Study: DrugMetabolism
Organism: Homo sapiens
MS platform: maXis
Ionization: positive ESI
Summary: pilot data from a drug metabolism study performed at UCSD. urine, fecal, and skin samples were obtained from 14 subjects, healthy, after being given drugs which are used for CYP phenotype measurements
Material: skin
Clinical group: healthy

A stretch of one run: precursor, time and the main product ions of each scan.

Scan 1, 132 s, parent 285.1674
285.1661 -- 100; 267.1600 -- 10; 283.1507 -- 8; 89.0528 -- 7; 221.1068 -- 5; 199.0235 -- 4; 133.0827 -- 4; 212.0453 -- 4; 90.0617 -- 4; 163.1174 -- 4.

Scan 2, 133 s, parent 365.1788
365.1779 -- 100; 347.1667 -- 32; 183.0536 -- 4; 347.2068 -- 4; 324.1992 -- 3; 348.1745 -- 3; 286.1157 -- 3; 268.0659 -- 3; 285.0790 -- 3; 363.1554 -- 3.

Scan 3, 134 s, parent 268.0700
268.0718 -- 100; 185.0801 -- 77; 188.0633 -- 55; 221.1496 -- 55; 221.0674 -- 48; 260.0006 -- 45; 197.0916 -- 40; 234.9907 -- 36; 249.1175 -- 35; 181.0435 -- 31.

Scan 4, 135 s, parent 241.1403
241.1404 -- 100; 189.0888 -- 5; 235.0316 -- 5; 211.0589 -- 5; 99.0366 -- 4; 223.0996 -- 4; 125.0543 -- 4; 237.0429 -- 4; 185.9808 -- 4; 235.0574 -- 3.

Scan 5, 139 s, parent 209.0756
209.0776 -- 100; 149.0595 -- 14; 109.0603 -- 4; 151.1099 -- 4; 133.1078 -- 3; 193.0225 -- 3; 99.0375 -- 3; 169.9073 -- 3; 165.0896 -- 3; 153.0874 -- 3.

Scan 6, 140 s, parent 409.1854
409.1835 -- 100; 407.1912 -- 11; 391.1922 -- 5; 211.0927 -- 3; 251.1326 -- 2; 123.0382 -- 2; 278.1612 -- 2; 327.0556 -- 2; 221.0760 -- 2; 233.0829 -- 2.

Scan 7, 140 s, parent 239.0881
239.0897 -- 100; 165.0892 -- 18; 193.0846 -- 18; 105.0297 -- 14; 123.0408 -- 13; 163.0718 -- 13; 109.0656 -- 9; 149.1072 -- 8; 163.0522 -- 8; 117.0688 -- 8.

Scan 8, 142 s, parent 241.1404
241.1388 -- 100; 126.0527 -- 12; 197.1249 -- 7; 223.1056 -- 7; 207.1341 -- 6; 121.0598 -- 5; 222.1051 -- 4; 212.1203 -- 4; 165.0881 -- 4; 231.1702 -- 4.

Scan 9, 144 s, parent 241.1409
241.1412 -- 100; 223.1382 -- 16; 165.0891 -- 12; 207.1355 -- 10; 155.1034 -- 9; 99.0404 -- 9; 149.0959 -- 8; 153.0889 -- 7; 193.0850 -- 7; 97.0588 -- 7.

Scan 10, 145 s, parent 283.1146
283.1138 -- 100; 265.1398 -- 48; 281.1313 -- 19; 259.0255 -- 16; 241.0160 -- 14; 266.1435 -- 11; 277.0366 -- 10; 137.0563 -- 7; 278.0415 -- 5; 251.0686 -- 4.

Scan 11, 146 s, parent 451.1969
347.1502 -- 100; 421.1852 -- 63; 261.1134 -- 47; 265.1425 -- 44; 267.1235 -- 44; 422.1818 -- 42; 281.1349 -- 40; 229.1020 -- 37; 237.1102 -- 33; 265.1013 -- 32.

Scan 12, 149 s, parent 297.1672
297.1692 -- 100; 295.1142 -- 11; 295.1515 -- 9; 257.2494 -- 8; 279.1125 -- 7; 163.0764 -- 7; 95.0445 -- 6; 281.1586 -- 6; 121.0938 -- 4; 133.0526 -- 4.

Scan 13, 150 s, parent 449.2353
449.2345 -- 100; 391.1956 -- 19; 225.1083 -- 9; 233.0849 -- 8; 181.0507 -- 7; 251.1256 -- 7; 239.1195 -- 5; 202.0840 -- 5; 237.0795 -- 4; 215.0568 -- 4.

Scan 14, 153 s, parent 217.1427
189.0894 -- 100; 207.0909 -- 54; 209.0992 -- 38; 97.1011 -- 36; 154.0525 -- 34; 186.0550 -- 33; 103.0355 -- 31; 106.0266 -- 31; 178.0043 -- 31; 165.0288 -- 30.

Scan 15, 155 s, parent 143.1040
125.0933 -- 100; 97.0961 -- 57; 143.1040 -- 44; 83.0799 -- 20; 107.0785 -- 8; 126.0963 -- 5; 81.0599 -- 4.

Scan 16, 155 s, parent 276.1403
205.0894 -- 100; 196.0845 -- 68; 163.0428 -- 32; 154.0348 -- 30; 188.0871 -- 17; 125.0928 -- 17; 196.7875 -- 15; 197.0924 -- 15; 208.9997 -- 13; 174.0863 -- 13.

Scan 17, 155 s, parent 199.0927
199.0946 -- 100; 91.0492 -- 39; 137.0944 -- 24; 181.0828 -- 22; 179.0808 -- 12; 158.9589 -- 11; 193.0357 -- 11; 178.0692 -- 11; 181.1223 -- 10; 136.9728 -- 9.

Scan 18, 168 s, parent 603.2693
415.1641 -- 100; 416.1662 -- 21; 263.0802 -- 10; 245.0691 -- 9.

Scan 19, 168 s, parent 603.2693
415.1633 -- 100; 416.1663 -- 23; 263.0793 -- 10; 245.0702 -- 9; 227.0610 -- 7.

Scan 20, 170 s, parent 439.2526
437.2514 -- 100; 89.0550 -- 84; 144.0730 -- 72; 133.0829 -- 61; 166.0889 -- 52; 177.1097 -- 48; 188.0999 -- 44; 232.1246 -- 34; 403.2026 -- 19; 131.0666 -- 14.

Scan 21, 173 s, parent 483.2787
89.0544 -- 100; 166.0883 -- 46; 144.0746 -- 44; 133.0830 -- 42; 188.1010 -- 38; 481.2779 -- 35; 177.1096 -- 34; 283.1468 -- 23; 481.2347 -- 22; 210.1122 -- 20.

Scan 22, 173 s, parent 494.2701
494.2703 -- 100; 151.0365 -- 28; 185.0787 -- 15; 491.2589 -- 15; 313.0916 -- 10; 283.1527 -- 9; 491.7599 -- 6; 492.2580 -- 6; 295.0794 -- 5; 232.1273 -- 4.

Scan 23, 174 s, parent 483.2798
188.1026 -- 100; 133.0835 -- 65; 481.2715 -- 57; 481.2479 -- 55; 89.0536 -- 51; 177.1087 -- 34; 221.1414 -- 25; 166.0906 -- 25; 144.0747 -- 24; 232.1279 -- 24.

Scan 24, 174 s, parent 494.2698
494.2714 -- 100; 151.0360 -- 44; 89.0556 -- 42; 133.0830 -- 36; 177.1129 -- 30; 491.2634 -- 18; 185.0765 -- 16; 491.7643 -- 11; 283.1565 -- 11; 102.0619 -- 11.

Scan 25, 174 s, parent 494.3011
133.0827 -- 100; 89.0545 -- 77; 177.1104 -- 67; 221.1377 -- 42; 491.2588 -- 38; 199.1236 -- 36; 155.0960 -- 30; 151.0366 -- 21; 283.1504 -- 20; 124.0779 -- 19.

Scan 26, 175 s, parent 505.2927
133.0821 -- 100; 166.0870 -- 65; 188.1029 -- 52; 210.1132 -- 49; 89.0546 -- 42; 221.1368 -- 37; 503.2619 -- 31; 177.1139 -- 30; 144.0736 -- 28; 163.0711 -- 28.

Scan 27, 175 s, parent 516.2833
516.2831 -- 100; 513.2675 -- 14; 307.1520 -- 13; 233.0794 -- 8; 513.7834 -- 6; 514.3066 -- 5; 305.1350 -- 5; 177.1097 -- 5; 308.1586 -- 4; 211.1730 -- 4.

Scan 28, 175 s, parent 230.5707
105.0290 -- 100; 215.0222 -- 37; 197.0114 -- 28; 149.0568 -- 24; 179.0011 -- 22; 150.0595 -- 13; 163.0255 -- 13; 225.0626 -- 12; 181.0347 -- 11; 160.9889 -- 9.

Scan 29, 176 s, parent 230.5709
105.0298 -- 100; 178.9987 -- 33; 215.0206 -- 30; 149.0562 -- 30; 197.0122 -- 28; 150.0611 -- 23; 207.0535 -- 20; 160.9872 -- 15; 225.0628 -- 13; 163.0261 -- 12.

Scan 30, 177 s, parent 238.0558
105.0282 -- 100; 149.0569 -- 34; 163.0730 -- 30; 182.9746 -- 19; 200.9840 -- 15; 212.9874 -- 15; 196.9501 -- 14; 143.0507 -- 14; 221.1175 -- 12; 194.9702 -- 11.

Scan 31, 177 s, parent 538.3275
177.1112 -- 100; 89.0547 -- 56; 133.0818 -- 39; 325.1953 -- 35; 155.0951 -- 32; 124.0773 -- 22; 535.2928 -- 21; 199.1264 -- 21; 221.1425 -- 19; 406.2210 -- 19.

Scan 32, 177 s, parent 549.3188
337.1046 -- 100; 338.1094 -- 17; 337.1593 -- 10; 133.0834 -- 10; 233.0783 -- 9; 166.0851 -- 6; 177.1087 -- 6; 188.1037 -- 5; 339.1756 -- 5; 144.0762 -- 5.

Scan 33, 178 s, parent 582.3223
582.3226 -- 100; 351.2151 -- 7; 579.3110 -- 5; 579.8220 -- 5; 579.3580 -- 5; 133.0823 -- 5; 267.1535 -- 4; 580.3504 -- 4; 580.3104 -- 4; 254.1419 -- 4.

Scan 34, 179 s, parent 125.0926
125.0929 -- 100; 107.0779 -- 16; 83.0789 -- 15; 81.0604 -- 10; 84.9520 -- 9; 97.0605 -- 8.

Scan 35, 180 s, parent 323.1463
323.1472 -- 100; 321.1693 -- 10; 163.1117 -- 3; 166.0927 -- 3; 214.0956 -- 3; 305.1639 -- 2; 212.0711 -- 2; 165.0878 -- 2; 230.1213 -- 2; 289.1038 -- 2.

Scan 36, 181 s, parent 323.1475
323.1484 -- 100; 321.1654 -- 35; 191.0666 -- 10; 317.0865 -- 9; 179.0682 -- 9; 286.1443 -- 9; 265.1407 -- 9; 306.2048 -- 9; 321.2003 -- 8; 139.1051 -- 7.

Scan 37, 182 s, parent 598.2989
184.0716 -- 100; 598.2998 -- 89; 595.3439 -- 20; 307.1691 -- 16; 185.0769 -- 10; 283.1652 -- 10; 596.3408 -- 8; 379.1941 -- 6; 337.1108 -- 6; 362.1772 -- 4.

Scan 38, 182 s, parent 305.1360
305.1360 -- 100; 289.1761 -- 4; 303.1275 -- 4; 115.0711 -- 4; 181.0823 -- 3; 105.0241 -- 3; 137.0579 -- 3; 138.0569 -- 3; 179.1474 -- 3; 284.1201 -- 3.

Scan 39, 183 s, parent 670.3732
670.3752 -- 100; 133.0807 -- 20; 667.3436 -- 14; 177.1135 -- 14; 667.3805 -- 14; 667.8687 -- 10; 668.3894 -- 10; 339.1772 -- 9; 355.2089 -- 8; 221.1271 -- 7.

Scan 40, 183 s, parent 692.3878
692.3839 -- 100; 165.0927 -- 21; 381.1849 -- 15; 351.2115 -- 14; 689.9056 -- 14; 379.2059 -- 11; 690.4074 -- 9; 349.1595 -- 9; 377.2023 -- 8; 465.2522 -- 7.

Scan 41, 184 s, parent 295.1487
295.1513 -- 100; 135.0818 -- 13; 137.0934 -- 11; 293.1746 -- 10; 101.0536 -- 9; 293.1480 -- 8; 279.1947 -- 8; 158.1069 -- 7; 149.0947 -- 6; 195.0953 -- 6.

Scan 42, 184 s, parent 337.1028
337.1048 -- 100; 335.1823 -- 27; 335.1480 -- 8; 183.1014 -- 2; 191.1057 -- 2; 309.1641 -- 2; 169.0874 -- 2; 171.1180 -- 2; 193.0842 -- 2; 199.1537 -- 2.

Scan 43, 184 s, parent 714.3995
714.4070 -- 100; 351.2057 -- 21; 367.2100 -- 19; 369.1685 -- 18; 349.1951 -- 17; 712.4116 -- 16; 151.0756 -- 15; 368.2031 -- 14; 221.1343 -- 14; 177.1126 -- 13.

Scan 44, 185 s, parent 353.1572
351.2148 -- 100; 353.1571 -- 56; 351.1752 -- 45; 333.2072 -- 10; 153.0893 -- 8; 155.1055 -- 6; 295.1400 -- 5; 251.1213 -- 5; 206.0819 -- 5; 311.1456 -- 5.

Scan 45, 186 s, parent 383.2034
383.2033 -- 100; 381.2293 -- 44; 123.0381 -- 43; 381.1900 -- 35; 201.0943 -- 13; 223.1048 -- 12; 247.0844 -- 12; 195.0976 -- 12; 127.0705 -- 11; 211.0842 -- 11.

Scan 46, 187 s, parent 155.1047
155.1040 -- 100; 95.0805 -- 63; 137.0917 -- 34; 109.0972 -- 31; 85.0220 -- 25; 93.0660 -- 18; 99.0788 -- 17; 119.0874 -- 16; 131.9713 -- 15; 124.9896 -- 8.

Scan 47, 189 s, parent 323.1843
323.1838 -- 100; 321.1706 -- 15; 249.1463 -- 10; 271.1802 -- 8; 249.1719 -- 7; 306.1714 -- 7; 238.0874 -- 7; 207.1472 -- 6; 229.1161 -- 6; 281.1153 -- 6.

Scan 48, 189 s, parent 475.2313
249.1084 -- 100; 250.1134 -- 19; 249.1448 -- 16; 227.1286 -- 11; 233.0742 -- 10; 250.1481 -- 10; 459.2319 -- 10; 473.2711 -- 9; 265.1364 -- 8; 472.2212 -- 8.

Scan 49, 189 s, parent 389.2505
389.2512 -- 100; 387.1692 -- 6; 352.2567 -- 5; 233.0785 -- 4; 369.2367 -- 3; 333.1723 -- 3; 296.1104 -- 3; 123.0476 -- 2; 351.2557 -- 2; 235.0919 -- 2.

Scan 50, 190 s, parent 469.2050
467.2617 -- 100; 469.2061 -- 67; 466.2494 -- 17; 466.2805 -- 14; 261.1087 -- 14; 409.2233 -- 9; 467.1901 -- 9; 233.0749 -- 8; 293.1422 -- 7; 389.2381 -- 7.

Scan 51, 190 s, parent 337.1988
337.1987 -- 100; 335.1832 -- 20; 335.2188 -- 3; 177.1352 -- 3; 315.0632 -- 2; 227.0825 -- 2; 203.1117 -- 2; 149.1295 -- 2; 150.0635 -- 2; 202.0948 -- 2.

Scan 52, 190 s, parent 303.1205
303.1198 -- 100; 193.0892 -- 7; 143.1018 -- 6; 203.1018 -- 6; 168.0741 -- 6; 163.1091 -- 5; 181.1256 -- 5; 227.1154 -- 5; 232.0989 -- 5; 247.1640 -- 5.

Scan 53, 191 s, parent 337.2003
337.1995 -- 100; 335.1817 -- 35; 235.1349 -- 5; 195.0984 -- 4; 165.0892 -- 4; 320.1828 -- 4; 296.0363 -- 3; 176.0664 -- 3; 124.0825 -- 3; 183.0618 -- 3.

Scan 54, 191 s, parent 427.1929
427.1963 -- 100; 425.2487 -- 20; 409.2289 -- 16; 249.1452 -- 11; 383.1529 -- 11; 351.2121 -- 9; 157.0996 -- 9; 167.1039 -- 9; 123.0381 -- 9; 253.0721 -- 9.

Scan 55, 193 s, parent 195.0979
195.0980 -- 100; 137.0951 -- 12; 159.1135 -- 10; 109.0912 -- 7; 97.0975 -- 6; 102.0578 -- 6; 147.0394 -- 6; 152.0364 -- 6; 135.0422 -- 5; 152.9819 -- 5.

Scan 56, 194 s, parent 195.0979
195.0977 -- 100; 167.1058 -- 8; 173.0631 -- 7; 190.0543 -- 7; 165.1103 -- 7; 185.0824 -- 7; 136.0477 -- 6; 136.0800 -- 6; 159.1057 -- 6; 167.9591 -- 6.

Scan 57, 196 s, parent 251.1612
251.1605 -- 100; 123.0783 -- 6; 209.1573 -- 5; 249.1508 -- 4; 173.0767 -- 3; 235.1712 -- 3; 210.1111 -- 3; 109.0984 -- 3; 233.1453 -- 3; 129.0162 -- 3.

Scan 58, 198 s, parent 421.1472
421.1469 -- 100; 245.1382 -- 13; 419.2385 -- 12; 401.2177 -- 9; 231.1219 -- 7; 213.1114 -- 7; 227.1280 -- 6; 383.2071 -- 4; 402.2159 -- 2; 171.1001 -- 2.

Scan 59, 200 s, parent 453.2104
451.2668 -- 100; 453.2122 -- 52; 335.1826 -- 26; 393.2223 -- 6; 377.1934 -- 5; 451.3242 -- 4.

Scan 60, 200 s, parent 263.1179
261.1093 -- 100; 263.1140 -- 19; 222.1457 -- 11; 261.0546 -- 8; 165.0642 -- 7; 127.0158 -- 7; 221.1503 -- 7; 194.0892 -- 6; 242.0851 -- 6; 245.1604 -- 5.

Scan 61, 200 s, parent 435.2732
435.2709 -- 100; 433.2178 -- 15; 433.2612 -- 13; 401.2224 -- 4; 383.2147 -- 3; 227.1279 -- 3; 245.1406 -- 2; 417.2702 -- 2; 225.1119 -- 2; 335.1791 -- 2.

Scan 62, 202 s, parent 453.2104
451.2665 -- 100; 453.2101 -- 82; 335.1802 -- 15; 393.2291 -- 8; 309.1674 -- 8; 450.2585 -- 7; 433.2582 -- 5; 377.1958 -- 5; 251.1242 -- 4.

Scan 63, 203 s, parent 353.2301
353.2313 -- 100; 351.2122 -- 12; 333.2087 -- 3; 351.1751 -- 2; 233.1529 -- 2; 315.1964 -- 2; 243.1238 -- 2; 258.1053 -- 2; 149.0906 -- 2; 193.1175 -- 1.

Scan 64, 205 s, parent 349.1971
349.1980 -- 100; 293.2083 -- 6; 347.1880 -- 6; 347.1469 -- 4; 173.1136 -- 4; 195.0960 -- 3; 277.2101 -- 3; 258.1966 -- 3; 135.0761 -- 3; 343.2241 -- 3.

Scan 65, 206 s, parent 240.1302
163.0731 -- 100; 105.0291 -- 24; 117.0874 -- 10; 164.0764 -- 9.

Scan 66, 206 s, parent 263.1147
261.1084 -- 100; 263.1151 -- 26.

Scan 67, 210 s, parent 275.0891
275.0908 -- 100; 141.0823 -- 11; 185.1311 -- 11; 157.0974 -- 10; 175.0570 -- 8; 121.0989 -- 8; 97.0975 -- 7; 200.1200 -- 7; 100.9776 -- 6; 231.2173 -- 6.

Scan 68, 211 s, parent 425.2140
425.2201 -- 100; 423.2351 -- 55; 285.0170 -- 26; 139.1080 -- 20; 423.1263 -- 18; 407.2447 -- 12; 205.0578 -- 10; 295.1523 -- 9; 235.1372 -- 9; 166.0533 -- 8.

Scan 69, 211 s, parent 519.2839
517.2758 -- 100; 517.3083 -- 71; 463.2693 -- 27; 363.2215 -- 22; 143.1055 -- 20; 261.1042 -- 20; 362.1711 -- 19; 281.1742 -- 19; 307.1902 -- 19; 461.2896 -- 19.

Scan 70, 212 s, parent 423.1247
285.0207 -- 100; 421.2526 -- 75; 421.2217 -- 57; 423.1225 -- 46; 139.1074 -- 42; 421.1856 -- 27; 405.2269 -- 25; 387.2034 -- 17; 420.2651 -- 15; 95.0441 -- 15.

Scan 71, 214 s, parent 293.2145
293.2106 -- 100; 235.1291 -- 49; 123.0378 -- 46; 93.0650 -- 29; 125.0925 -- 25; 165.0885 -- 20; 151.1085 -- 16; 149.1309 -- 15; 277.2139 -- 15; 165.1271 -- 14.

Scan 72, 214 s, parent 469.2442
469.2430 -- 100; 467.2281 -- 42; 261.1077 -- 19; 467.2952 -- 10; 233.0775 -- 9; 161.0950 -- 9; 466.2597 -- 9; 265.1519 -- 7; 189.1135 -- 6; 123.0389 -- 5.

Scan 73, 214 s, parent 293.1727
293.1715 -- 100; 235.1285 -- 41; 123.0376 -- 33; 183.0973 -- 28; 93.0662 -- 21; 177.0874 -- 16; 178.0861 -- 12; 165.1257 -- 11; 275.2007 -- 11; 291.1620 -- 11.

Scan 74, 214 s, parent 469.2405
469.2425 -- 100; 467.2594 -- 46; 467.2238 -- 31; 261.1058 -- 17; 467.3013 -- 13; 466.2288 -- 12; 227.1225 -- 10; 293.2226 -- 8; 259.1057 -- 8; 109.0632 -- 8.

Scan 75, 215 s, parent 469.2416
469.2448 -- 100; 467.2627 -- 43; 467.2302 -- 41; 466.2487 -- 26; 261.1089 -- 23; 262.1098 -- 19; 125.0915 -- 17; 233.0812 -- 17; 227.1256 -- 16; 466.2933 -- 16.

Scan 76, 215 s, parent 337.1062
337.1051 -- 100; 335.1818 -- 10; 335.2142 -- 5; 125.0562 -- 2; 151.0950 -- 2; 301.1797 -- 1; 330.1340 -- 1; 168.1051 -- 1; 102.0593 -- 1; 183.1374 -- 1.

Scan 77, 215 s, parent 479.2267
479.2263 -- 100; 477.2806 -- 32; 477.2495 -- 20; 476.2665 -- 14; 251.1608 -- 7; 125.0902 -- 6; 173.1318 -- 6; 421.2216 -- 6; 207.1375 -- 5; 445.2576 -- 5.

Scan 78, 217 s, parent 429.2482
149.0535 -- 100; 429.2474 -- 91; 395.2437 -- 61; 271.1527 -- 46; 227.1223 -- 41; 413.2516 -- 38; 189.1120 -- 37; 427.2634 -- 36; 395.2783 -- 35; 203.1280 -- 33.

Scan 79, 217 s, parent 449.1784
449.1790 -- 100; 429.2506 -- 12; 447.2318 -- 12; 447.2726 -- 8; 241.1437 -- 7; 227.1237 -- 7; 259.1544 -- 6; 333.0931 -- 5; 411.2371 -- 4; 245.1348 -- 4.

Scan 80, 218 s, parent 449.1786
449.1779 -- 100; 447.2383 -- 26; 447.2770 -- 12; 429.2527 -- 9; 241.1410 -- 6; 351.2134 -- 6; 245.1368 -- 5; 227.1265 -- 5; 333.0972 -- 5; 193.1171 -- 4.

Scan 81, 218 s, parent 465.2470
465.2465 -- 100; 463.2661 -- 29; 289.1375 -- 5; 462.2876 -- 5; 123.0404 -- 4; 133.0977 -- 3; 431.2744 -- 3; 125.1014 -- 3; 223.0924 -- 3; 449.2424 -- 3.

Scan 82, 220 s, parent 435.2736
435.2722 -- 100; 433.2546 -- 15; 415.2296 -- 1; 245.1445 -- 1; 183.1017 -- 1; 263.1496 -- 1; 389.2477 -- 1; 175.1488 -- 1; 319.1862 -- 1; 279.1046 -- 1.

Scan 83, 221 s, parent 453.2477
453.2438 -- 100; 451.2663 -- 60; 451.1752 -- 7; 227.1276 -- 7; 267.1195 -- 7; 209.1182 -- 7; 335.1813 -- 6; 450.2589 -- 6; 123.0373 -- 6; 223.1290 -- 6.

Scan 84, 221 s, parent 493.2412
493.2431 -- 100; 491.2594 -- 62; 491.2936 -- 49; 267.1567 -- 14; 491.2119 -- 13; 249.1054 -- 12; 205.1229 -- 11; 150.0934 -- 11; 490.3414 -- 9; 253.1378 -- 9.

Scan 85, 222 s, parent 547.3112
337.1038 -- 100; 529.2965 -- 57; 547.3086 -- 45; 545.3432 -- 44; 401.2168 -- 39; 373.2198 -- 34; 511.2936 -- 33; 213.1108 -- 30; 227.1286 -- 27; 387.1987 -- 24.

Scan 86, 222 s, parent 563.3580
563.3555 -- 100; 561.3394 -- 54; 293.1727 -- 10; 373.1828 -- 9; 560.3302 -- 6; 401.2255 -- 6; 227.1241 -- 5; 262.1550 -- 5; 319.1571 -- 4; 275.1630 -- 4.

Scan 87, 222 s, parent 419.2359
417.2261 -- 100; 227.1264 -- 88; 399.2378 -- 77; 417.2687 -- 69; 245.1379 -- 40; 361.2273 -- 27; 401.2563 -- 26; 417.1835 -- 23; 191.1058 -- 19; 155.1091 -- 18.

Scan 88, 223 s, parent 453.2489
453.2465 -- 100; 451.2671 -- 23; 227.1256 -- 6; 451.1458 -- 3; 125.0907 -- 2; 340.1846 -- 2; 167.1051 -- 2; 209.1094 -- 2; 263.1269 -- 2; 126.0957 -- 2.

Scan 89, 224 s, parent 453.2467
453.2451 -- 100; 451.2686 -- 32; 307.1681 -- 4; 259.1690 -- 4; 389.1509 -- 3; 151.0704 -- 3; 417.3021 -- 3; 423.1891 -- 3; 149.0491 -- 3; 309.1442 -- 3.

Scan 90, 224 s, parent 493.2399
493.2409 -- 100; 491.2952 -- 33; 491.2592 -- 22; 490.2409 -- 7; 490.2910 -- 7; 125.0937 -- 7; 181.1214 -- 7; 143.1043 -- 6; 476.2807 -- 6; 377.2846 -- 5.

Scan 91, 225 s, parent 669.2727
669.2736 -- 100; 609.2517 -- 25; 337.1074 -- 23; 353.0993 -- 14; 667.3248 -- 13; 338.1090 -- 8; 549.2268 -- 8; 354.1016 -- 6; 610.2525 -- 6; 665.4273 -- 4.

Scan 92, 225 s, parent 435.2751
435.2726 -- 100; 433.2548 -- 19; 415.2307 -- 3; 227.1271 -- 2; 333.1983 -- 2; 417.2466 -- 1; 153.0868 -- 1; 278.1922 -- 1; 352.6996 -- 1; 139.0715 -- 1.

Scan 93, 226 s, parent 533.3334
373.2249 -- 100; 531.2924 -- 69; 515.3251 -- 51; 387.2387 -- 44; 355.2173 -- 36; 516.3274 -- 26; 359.2410 -- 24; 125.0916 -- 24; 189.1129 -- 23; 245.1408 -- 19.

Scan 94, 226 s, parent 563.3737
561.3375 -- 100; 447.2689 -- 8; 547.3527 -- 8; 560.3260 -- 8; 379.2254 -- 7; 421.2602 -- 6; 544.3972 -- 6; 503.3000 -- 6; 547.2836 -- 6; 507.3186 -- 5.

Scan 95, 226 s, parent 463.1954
463.1922 -- 100; 461.2440 -- 7; 347.1111 -- 5; 461.2869 -- 4; 227.1341 -- 3; 125.0931 -- 3; 348.1146 -- 2; 101.0569 -- 2; 297.1403 -- 2; 135.1150 -- 2.

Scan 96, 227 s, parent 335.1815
335.1844 -- 100; 333.2030 -- 11; 280.2356 -- 7; 279.2314 -- 7; 125.0910 -- 6; 262.2248 -- 6; 150.0644 -- 5; 123.1143 -- 5; 247.0993 -- 5; 333.2380 -- 4.

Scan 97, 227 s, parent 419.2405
419.2392 -- 100; 417.2246 -- 22; 417.2616 -- 12; 399.2403 -- 8; 227.1304 -- 8; 245.1370 -- 6; 229.1482 -- 5; 97.0978 -- 5; 149.0555 -- 3; 400.2328 -- 3.

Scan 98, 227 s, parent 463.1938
463.1946 -- 100; 461.2896 -- 11; 347.1142 -- 8; 461.2491 -- 6; 203.1115 -- 3; 269.1307 -- 3; 460.2490 -- 3; 233.0747 -- 3; 448.2614 -- 3; 460.3322 -- 2.

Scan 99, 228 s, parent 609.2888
609.2897 -- 100; 365.1349 -- 31; 607.3499 -- 26; 607.3180 -- 24; 351.1674 -- 7; 337.1063 -- 7; 423.2152 -- 7; 606.3948 -- 7; 361.1997 -- 6; 606.3362 -- 5.

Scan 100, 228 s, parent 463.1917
463.1949 -- 100; 461.2834 -- 10; 461.2560 -- 8; 461.2222 -- 8; 460.3327 -- 5; 460.2990 -- 5; 341.1534 -- 4; 261.1096 -- 3; 249.1111 -- 3; 249.1427 -- 3.
